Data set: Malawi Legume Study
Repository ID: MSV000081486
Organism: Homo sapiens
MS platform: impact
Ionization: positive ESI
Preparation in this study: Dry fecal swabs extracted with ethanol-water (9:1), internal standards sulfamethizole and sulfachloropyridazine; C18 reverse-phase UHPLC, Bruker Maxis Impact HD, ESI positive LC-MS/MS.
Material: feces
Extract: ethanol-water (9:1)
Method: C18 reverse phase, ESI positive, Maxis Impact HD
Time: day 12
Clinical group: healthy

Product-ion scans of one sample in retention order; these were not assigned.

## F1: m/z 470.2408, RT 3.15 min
Mass	int
470.2397	100
467.2334	16
467.7301	9
252.1322	6
316.7788	5
459.7785	5
362.6984	5
159.0989	4
316.0256	4
468.0271	4

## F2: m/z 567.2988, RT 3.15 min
Mass	int
567.2982	100
564.7856	19
89.0602	18
565.2881	18
133.0871	14
503.1589	14
222.1080	13
489.0066	13
564.2980	12
439.1070	10

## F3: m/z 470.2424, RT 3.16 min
Mass	int
470.2447	100
467.2366	9
459.2478	8
468.2404	7
467.7254	6
89.0599	4
459.7507	4
133.0885	3
103.1213	3
283.1730	2

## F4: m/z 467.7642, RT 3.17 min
Mass	int
89.0590	100
391.1876	59
428.0786	59
465.2557	59
168.0728	54
280.9452	52
274.1384	50
303.0016	50
443.2336	50
194.0880	48

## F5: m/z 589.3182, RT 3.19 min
Mass	int
589.3097	100
586.8146	23
586.3005	13
587.3052	10
251.0752	9
488.9428	9
245.9365	8
287.1408	8
193.1126	7
371.6867	7

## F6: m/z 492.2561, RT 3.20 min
Mass	int
492.2530	100
89.0565	6
490.2421	5
99.0433	5
240.1343	5
252.1344	5
489.2375	5
475.1836	4
481.2681	4
423.2079	3

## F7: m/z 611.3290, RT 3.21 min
Mass	int
611.3301	100
608.3162	31
89.0594	25
608.8358	22
609.2957	15
133.0832	14
600.8423	13
477.5348	10
609.8180	9
207.0526	8

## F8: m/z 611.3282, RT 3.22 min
Mass	int
611.3278	100
608.3165	38
608.8243	22
609.3245	14
294.1697	8
89.0573	6
299.1252	6
609.2227	6
609.8210	6
425.8730	5

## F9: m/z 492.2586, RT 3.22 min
Mass	int
492.2570	100
489.7530	17
490.2554	14
434.1121	9
477.5341	8
350.8870	7
244.1319	7
467.1528	7
489.4961	7
464.0696	7

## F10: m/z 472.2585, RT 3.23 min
Mass	int
472.2574	100
470.2491	11
210.1187	10
461.2690	9
469.2450	9
133.0621	7
469.7501	6
431.4350	5
300.7801	5
133.0895	4

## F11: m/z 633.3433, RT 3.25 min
Mass	int
633.3411	100
630.3333	35
630.8303	21
631.3367	12
89.0564	10
133.0864	7
87.0439	7
622.3467	6
622.8470	5
283.1611	5

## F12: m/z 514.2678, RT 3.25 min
Mass	int
514.2690	100
511.2449	7
511.7451	6
503.2618	6
511.2797	5
472.0090	5
233.1663	4
399.8939	4
456.2336	4
512.2944	4

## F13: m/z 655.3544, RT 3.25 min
Mass	int
655.3488	100
652.8585	26
437.2417	22
652.3472	19
587.8592	13
246.1279	12
588.4214	12
251.0837	11
349.6748	10
635.6677	10

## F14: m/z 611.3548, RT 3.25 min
Mass	int
89.0589	100
608.8228	92
133.0909	89
609.3222	74
228.0794	40
111.0438	34
207.0508	32
601.3341	29
464.9109	27
538.0148	27

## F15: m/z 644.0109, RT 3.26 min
Mass	int
644.0101	100
641.0075	19
641.3325	8
602.0292	7
641.4919	5
89.0603	5
619.3027	4
603.0156	4
251.0887	4
382.1052	4

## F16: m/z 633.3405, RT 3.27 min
Mass	int
633.3393	100
630.3286	24
630.8365	16
622.8608	5
631.3265	5
277.1064	5
283.1760	4
437.2402	4
89.0617	3
379.2224	3

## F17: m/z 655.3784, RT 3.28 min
Mass	int
652.8453	100
133.0838	78
652.3424	71
89.0583	59
177.1150	52
653.3431	37
644.3600	29
653.3788	29
645.3643	25
221.1351	24

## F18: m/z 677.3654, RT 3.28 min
Mass	int
677.3649	100
674.3575	15
89.0584	14
120.0804	9
674.8605	9
675.1043	9
437.2415	7
520.7031	7
675.4134	6
425.0004	6

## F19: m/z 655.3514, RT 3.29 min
Mass	int
655.3535	100
652.3408	36
652.8435	13
653.3470	12
644.3600	11
177.1125	9
89.0584	8
133.0836	4
653.8345	3
239.1539	3

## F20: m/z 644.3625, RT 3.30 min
Mass	int
481.2492	100
133.0866	93
641.0044	92
89.0583	89
393.2110	75
622.3494	69
305.1654	64
526.2979	61
287.1494	54
318.1417	53

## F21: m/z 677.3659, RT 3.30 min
Mass	int
677.3678	100
674.8557	29
674.3488	23
666.3635	15
675.3535	14
674.7025	11
133.0795	9
669.2039	9
233.0676	8
163.0258	8

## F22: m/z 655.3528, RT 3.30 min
Mass	int
655.3518	100
652.3460	36
652.8452	22
133.0867	18
653.3455	10
644.3567	10
89.0581	8
653.8490	6
375.1997	5
644.3977	3

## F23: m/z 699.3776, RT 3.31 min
Mass	int
699.3776	100
696.3701	42
697.3671	15
696.8830	12
688.3824	8
321.1316	6
688.8837	6
513.0114	5
641.0005	5
569.3047	5

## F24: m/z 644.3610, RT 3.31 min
Mass	int
644.3631	100
89.0586	50
287.1458	43
437.2296	41
217.1033	40
329.2070	40
401.9510	30
637.9709	30
435.4785	29
603.0120	29

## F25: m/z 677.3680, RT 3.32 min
Mass	int
677.3660	100
674.3661	24
674.8584	20
675.3566	11
666.3753	11
133.0838	6
89.0588	6
177.1137	6
666.8902	4
251.0843	4

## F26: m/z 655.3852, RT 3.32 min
Mass	int
89.0609	100
652.8354	79
177.1147	74
133.0856	74
283.1804	56
419.2258	45
652.3115	42
437.2228	39
129.0535	37
261.1362	34

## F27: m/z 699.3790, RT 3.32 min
Mass	int
699.3870	100
644.0110	18
697.3702	17
89.0575	16
696.3737	15
696.8618	11
695.9248	8
233.0728	7
251.0778	7
542.7646	7

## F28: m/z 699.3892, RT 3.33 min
Mass	int
699.3799	100
89.0576	34
644.0089	32
696.8744	23
696.3641	21
133.0860	19
175.0969	9
691.0245	8
688.8845	7
353.2204	7

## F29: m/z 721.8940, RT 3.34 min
Mass	int
721.8898	100
718.8943	40
719.4166	23
718.3849	19
470.8487	11
644.3658	10
133.0849	10
333.1178	9
625.0634	8
314.8878	8

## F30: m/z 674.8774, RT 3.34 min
Mass	int
133.0867	100
89.0586	32
666.3791	31
437.2410	25
667.3860	25
131.0702	21
666.8618	20
155.0688	18
583.3021	18
393.2162	17

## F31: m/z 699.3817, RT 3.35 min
Mass	int
699.3786	100
696.8762	24
696.3720	21
697.3869	13
133.0852	10
644.0101	9
89.0593	9
688.3840	8
697.8772	5
688.8901	5

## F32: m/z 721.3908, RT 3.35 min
Mass	int
721.3935	100
718.3887	29
718.8802	28
719.3860	27
622.0197	10
177.1058	9
393.2064	9
233.0699	9
89.0614	8
710.3969	8

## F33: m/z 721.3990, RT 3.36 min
Mass	int
721.3899	100
718.8868	21
718.3849	18
719.3921	17
481.2501	10
177.1126	9
133.0876	8
481.2801	8
233.0710	8
688.3949	8

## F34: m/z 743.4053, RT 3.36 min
Mass	int
743.4148	100
740.4004	41
740.8912	33
438.8026	17
732.4208	15
622.0318	11
741.4141	11
732.9149	10
437.2285	8
680.1886	8

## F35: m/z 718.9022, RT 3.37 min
Mass	int
718.8942	100
87.0447	32
89.0598	29
133.0847	28
622.0237	28
177.1137	18
327.2125	17
371.2180	15
239.1441	14
710.8967	14

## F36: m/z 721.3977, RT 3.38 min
Mass	int
721.3904	100
718.3819	20
718.8953	16
133.0854	11
719.3927	11
710.9102	10
710.4029	4
719.8946	4
89.0590	4
177.1096	4

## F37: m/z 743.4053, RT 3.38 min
Mass	int
743.4070	100
740.3910	22
740.8992	15
741.4289	14
740.9435	9
732.9028	7
732.9357	6
415.2494	6
437.2304	5
507.2874	5

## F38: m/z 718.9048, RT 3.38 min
Mass	int
133.0857	100
710.4018	67
89.0600	56
277.0926	44
622.0387	41
688.3925	38
393.2106	37
177.1061	34
299.1377	28
321.1169	28

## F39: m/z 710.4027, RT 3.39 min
Mass	int
710.4012	100
177.1131	31
305.1603	31
89.0561	28
525.2825	23
707.8774	20
393.2179	19
699.9122	18
437.2427	18
131.0710	17

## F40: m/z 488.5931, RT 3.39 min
Mass	int
488.5935	100
486.5853	85
486.9229	82
446.2126	14
89.0572	13
299.1344	13
233.0646	12
199.1072	11
251.0709	11
481.2682	11

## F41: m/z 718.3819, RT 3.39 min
Mass	int
718.3883	100
133.0853	21
710.4128	19
710.8953	11
327.2023	10
251.0811	10
463.2613	10
177.1076	10
233.0718	10
283.1821	10

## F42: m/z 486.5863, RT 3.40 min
Mass	int
486.5869	100
251.0797	31
133.0881	26
241.1073	18
479.5613	18
285.8742	17
355.2215	17
233.0662	17
387.2058	16
469.5592	16

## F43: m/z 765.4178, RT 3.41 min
Mass	int
765.4164	100
519.1971	42
762.9092	32
762.4030	22
763.4103	12
343.1657	11
520.1937	11
643.2693	10
189.0477	9
763.9164	9

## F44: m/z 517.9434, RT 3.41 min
Mass	int
517.9432	100
515.9446	44
516.2720	28
89.0585	12
305.1514	10
508.5517	9
233.0644	9
374.7370	7
255.1156	7
437.2404	6

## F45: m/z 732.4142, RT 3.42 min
Mass	int
133.0864	100
732.4181	92
177.1138	44
89.0582	34
721.4211	29
221.1431	26
261.1354	26
525.2903	25
729.8914	22
393.2103	21

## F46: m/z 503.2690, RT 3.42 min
Mass	int
503.2688	100
501.5934	40
501.2594	36
481.2615	12
89.0574	12
393.2155	10
253.1183	10
233.0680	6
251.0761	6
323.2388	6

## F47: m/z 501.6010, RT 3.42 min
Mass	int
501.5946	100
89.0576	31
207.0512	27
217.1057	22
261.1241	21
481.2738	21
133.0858	18
177.1112	15
209.0610	14
495.0077	12

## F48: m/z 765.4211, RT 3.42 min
Mass	int
765.4205	100
519.2014	31
762.4127	18
89.0583	14
520.2029	13
763.4113	12
177.1129	11
762.8962	10
762.9402	10
385.1840	9

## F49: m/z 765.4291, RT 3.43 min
Mass	int
765.4199	100
762.9183	22
762.4105	21
133.0845	17
89.0599	15
519.2052	15
763.4169	9
754.9293	7
221.1385	6
283.1736	6

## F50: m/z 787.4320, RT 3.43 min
Mass	int
787.4305	100
784.4161	21
784.9245	16
785.4276	9
762.3840	8
776.4375	6
622.0303	6
754.3988	6
135.0816	6
444.9319	5

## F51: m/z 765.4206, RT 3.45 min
Mass	int
765.4200	100
762.4115	27
762.9111	27
763.4280	16
519.1999	12
754.4252	12
89.0597	8
133.0868	6
763.9085	4
754.9318	4

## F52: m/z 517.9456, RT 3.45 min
Mass	int
515.9375	100
517.9465	98
516.2714	68
89.0602	46
133.0831	22
233.0689	17
163.0265	15
349.1924	13
207.0533	13
357.1870	12

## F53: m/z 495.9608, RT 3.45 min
Mass	int
133.0854	100
89.0589	66
155.0982	22
90.0604	19
177.1107	10
196.9470	9
219.1261	9
303.1780	9
283.1768	9
195.1224	9

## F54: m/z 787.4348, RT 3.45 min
Mass	int
787.4317	100
89.0597	27
784.9428	17
177.1103	16
155.0675	14
784.4221	14
221.1603	12
785.4505	12
133.0874	10
776.9415	9

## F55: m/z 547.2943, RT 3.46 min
Mass	int
547.2944	100
545.2933	86
545.6202	49
133.0891	14
525.2955	14
540.2842	13
113.0572	12
535.9301	12
89.0624	12
144.0791	11

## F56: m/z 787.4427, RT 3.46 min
Mass	int
787.4331	100
784.4235	36
785.4493	28
784.9267	28
89.0589	18
785.9299	5
762.4005	5
776.9432	5
481.2487	4
277.0975	4

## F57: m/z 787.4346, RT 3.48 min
Mass	int
787.4312	100
784.9347	21
784.4212	14
785.4451	9
133.0855	6
131.0690	4
776.9401	4
777.4447	4
776.4482	4
437.2309	3

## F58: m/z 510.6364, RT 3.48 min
Mass	int
89.0582	100
133.0847	89
177.1111	71
371.2305	26
199.1002	19
87.0451	18
221.1368	16
90.0632	16
331.1721	13
283.1710	12

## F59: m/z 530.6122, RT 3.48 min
Mass	int
530.6077	100
89.0573	34
393.2130	15
481.2674	15
133.0822	15
233.0714	14
207.0484	13
349.1808	12
251.0826	11
366.2244	11

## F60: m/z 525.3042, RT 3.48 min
Mass	int
89.0598	100
133.0854	93
177.1118	49
370.8589	27
95.0479	23
295.2058	21
437.2434	21
481.2680	19
327.1991	18
522.9005	18

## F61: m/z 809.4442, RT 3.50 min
Mass	int
809.4451	100
806.4296	22
806.9449	22
807.4427	16
133.0873	10
177.1109	7
199.0909	6
798.9465	5
87.0426	4
807.9430	4

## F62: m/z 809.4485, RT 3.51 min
Mass	int
809.4440	100
806.9359	35
807.4531	24
806.4381	17
89.0597	10
133.0882	8
798.9600	7
177.1102	5
758.6046	5
618.6511	4

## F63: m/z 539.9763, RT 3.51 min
Mass	int
133.0851	100
89.0587	96
177.1145	33
87.0425	28
331.1774	23
111.0433	21
166.0960	20
349.1776	20
155.1028	18
188.1033	15

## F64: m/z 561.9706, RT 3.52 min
Mass	int
561.9675	100
560.3006	71
559.9650	55
89.0594	46
251.0757	13
349.1832	12
133.0858	11
437.2344	9
481.2704	9
177.1102	9

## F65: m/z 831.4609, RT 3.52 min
Mass	int
831.4629	100
828.4448	17
829.4498	14
133.0875	9
828.9747	8
829.0320	8
829.9528	8
327.1964	5
87.0464	5
221.1306	4

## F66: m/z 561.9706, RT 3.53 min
Mass	int
561.9722	100
559.9628	70
560.2966	58
89.0594	35
133.0861	26
177.1132	23
437.2329	15
349.1820	12
155.0676	11
305.1595	10

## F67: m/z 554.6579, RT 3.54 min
Mass	int
133.0856	100
89.0593	94
177.1119	32
87.0418	22
525.2966	17
111.0440	13
283.1785	13
221.1375	12
321.1202	12
353.0975	12

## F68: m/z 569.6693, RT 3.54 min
Mass	int
89.0596	100
133.0860	87
481.2623	25
134.0929	23
415.2554	22
177.1127	20
99.0414	17
207.0499	17
155.0726	13
124.0840	13

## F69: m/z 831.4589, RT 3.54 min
Mass	int
831.4542	100
828.9589	16
829.4855	15
828.4514	13
133.0866	8
89.0601	8
564.2697	7
155.0735	6
681.5527	6
760.0453	6

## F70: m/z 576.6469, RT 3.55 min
Mass	int
576.6452	100
574.6384	59
574.9730	56
89.0578	29
437.2380	15
133.0843	15
251.0777	14
569.3203	14
481.2634	14
569.6487	13

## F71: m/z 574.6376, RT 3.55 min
Mass	int
574.6392	100
133.0840	65
89.0577	56
233.0773	44
569.6511	39
525.2872	34
567.3027	21
369.8525	20
166.0980	19
224.2280	19

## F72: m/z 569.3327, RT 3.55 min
Mass	int
89.0586	100
133.0859	65
177.1098	29
371.2280	19
221.1338	16
277.1013	16
437.2420	16
525.2913	15
87.0425	14
232.1313	14

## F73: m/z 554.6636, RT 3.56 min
Mass	int
133.0860	100
89.0595	90
177.1144	25
195.1210	19
87.0461	18
327.2031	15
221.1418	14
131.0670	14
178.1133	10
459.2816	10

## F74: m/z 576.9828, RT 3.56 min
Mass	int
576.9807	100
574.6351	58
89.0603	54
574.9707	38
575.3137	36
133.0867	35
525.2883	21
277.0966	20
251.0806	18
393.1804	16

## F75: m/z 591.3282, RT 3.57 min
Mass	int
591.3205	100
343.1664	76
589.6597	42
589.3126	23
133.0852	15
344.1733	15
525.2952	10
578.2832	9
466.2240	8
437.2367	8

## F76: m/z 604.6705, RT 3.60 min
Mass	int
89.0611	100
261.1277	90
277.0978	74
569.3198	73
207.0565	66
371.2521	63
437.2374	62
309.1608	60
599.0041	60
152.9885	58

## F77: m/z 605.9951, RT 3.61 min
Mass	int
605.9915	100
604.3249	88
603.9918	70
569.3177	28
437.2486	27
133.0889	24
525.2972	22
481.2619	21
251.0811	17
277.0953	16

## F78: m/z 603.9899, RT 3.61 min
Mass	int
133.0851	100
603.9950	95
89.0589	76
195.1219	42
393.2126	41
252.1159	34
328.8327	31
542.6177	31
252.1602	28
437.2338	28

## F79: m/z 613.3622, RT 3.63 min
Mass	int
133.0850	100
89.0592	48
177.1125	41
155.1001	18
459.2724	17
365.1442	17
155.0657	15
133.0587	15
90.0646	14
220.1254	14

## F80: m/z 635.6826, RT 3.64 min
Mass	int
633.3345	100
635.6741	65
633.9704	37
133.0833	35
277.0970	31
628.0222	31
633.6733	27
575.1991	23
87.0473	20
382.9432	19

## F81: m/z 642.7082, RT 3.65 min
Mass	int
641.0034	100
133.0843	25
89.0583	24
621.8196	22
349.1165	19
622.0453	17
251.0846	17
572.4657	15
538.0132	15
221.1374	14

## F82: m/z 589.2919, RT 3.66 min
Mass	int
343.1662	100
344.1690	16
589.2940	12
466.2264	6
467.2466	5
210.1156	4
269.1231	4
345.1713	4
465.2245	3
211.1256	3

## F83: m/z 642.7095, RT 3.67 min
Mass	int
640.9993	100
87.0449	68
133.0854	60
177.1126	56
569.3167	55
89.0592	53
368.8751	44
438.8555	44
505.3225	41
491.7469	40

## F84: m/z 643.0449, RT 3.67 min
Mass	int
133.0855	100
89.0592	90
641.0040	58
602.0302	53
177.1064	40
641.1038	34
373.2094	26
641.3584	25
87.0423	24
201.1101	24

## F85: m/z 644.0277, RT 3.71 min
Mass	int
133.0853	100
602.0214	98
622.0339	88
254.9312	79
641.0032	73
134.0929	71
641.0905	71
233.0696	67
521.4456	67
635.0004	67

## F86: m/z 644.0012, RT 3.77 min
Mass	int
644.0101	100
640.9980	11
619.0455	10
602.0214	9
177.1060	9
603.0275	9
576.8382	9
534.5577	8
545.9252	8
455.9517	8

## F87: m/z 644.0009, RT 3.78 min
Mass	int
602.0231	100
214.9981	88
641.0104	76
622.0225	50
552.7155	49
530.8991	48
542.9353	41
269.9702	40
457.9883	40
560.9681	40

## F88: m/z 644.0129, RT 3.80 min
Mass	int
644.0112	100
641.0121	16
602.0347	15
155.1045	9
133.0812	8
406.8500	8
452.1593	8
621.9368	7
641.5247	6
120.9800	6

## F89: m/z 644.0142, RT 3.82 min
Mass	int
644.0077	100
641.0249	19
602.0172	16
327.9934	14
508.4140	11
265.1349	11
185.1351	11
299.1021	11
526.8962	11
611.9922	11

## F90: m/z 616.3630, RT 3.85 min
Mass	int
247.9333	100
245.9339	85
246.9195	78
540.0052	63
393.9723	59
311.9503	58
287.9487	58
212.9171	57
133.0864	56
243.9392	56

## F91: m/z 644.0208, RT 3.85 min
Mass	int
89.0611	100
283.1712	98
520.2216	86
142.0918	66
155.0860	64
521.2339	63
453.7988	61
258.8959	58
377.9287	58
458.7594	58

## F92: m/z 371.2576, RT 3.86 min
Mass	int
360.0049	100
369.0220	90
247.9317	72
371.2531	72
353.2423	71
358.0053	69
348.0172	62
309.0080	52
327.0654	52
234.9054	44

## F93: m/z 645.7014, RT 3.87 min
Mass	int
644.0145	100
89.0590	17
177.1105	16
124.0777	12
643.6909	9
232.1245	9
221.1396	8
643.9482	8
133.0859	7
353.7297	7

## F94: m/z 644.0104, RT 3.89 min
Mass	int
644.0113	100
641.0098	14
210.1154	9
89.0579	9
177.1161	7
602.0215	6
237.1280	5
610.0375	5
639.2722	5
573.8162	5

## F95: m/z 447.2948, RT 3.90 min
Mass	int
447.2924	100
334.1888	10
373.7725	9
117.0035	8
380.0552	7
404.0846	7
164.9696	6
251.1308	6
127.0814	6
380.0140	6

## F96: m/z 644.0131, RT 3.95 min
Mass	int
644.0146	100
410.1585	10
603.0431	9
582.4988	9
642.0223	8
556.0601	8
353.9959	8
602.0214	8
640.9918	7
231.0213	7

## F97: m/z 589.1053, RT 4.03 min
Mass	int
133.0860	100
89.0592	74
177.1118	67
155.1010	66
102.0688	49
243.1499	35
124.0814	33
146.0941	31
168.1112	23
80.0543	23

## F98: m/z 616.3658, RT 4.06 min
Mass	int
245.9382	100
540.0074	81
477.9907	60
393.9663	50
475.9904	50
413.9801	47
331.9535	46
244.9307	44
243.9412	42
247.9330	42

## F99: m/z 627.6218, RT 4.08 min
Mass	int
624.0359	100
133.0905	47
177.1109	28
89.0588	23
625.0343	15
124.0827	14
188.1035	12
210.1282	12
168.0909	10
80.9461	10

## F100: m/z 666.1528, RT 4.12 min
Mass	int
133.0856	100
177.1132	82
89.0597	59
124.0799	37
221.1392	36
80.0541	28
243.1557	25
199.1295	21
168.1086	20
622.0300	16
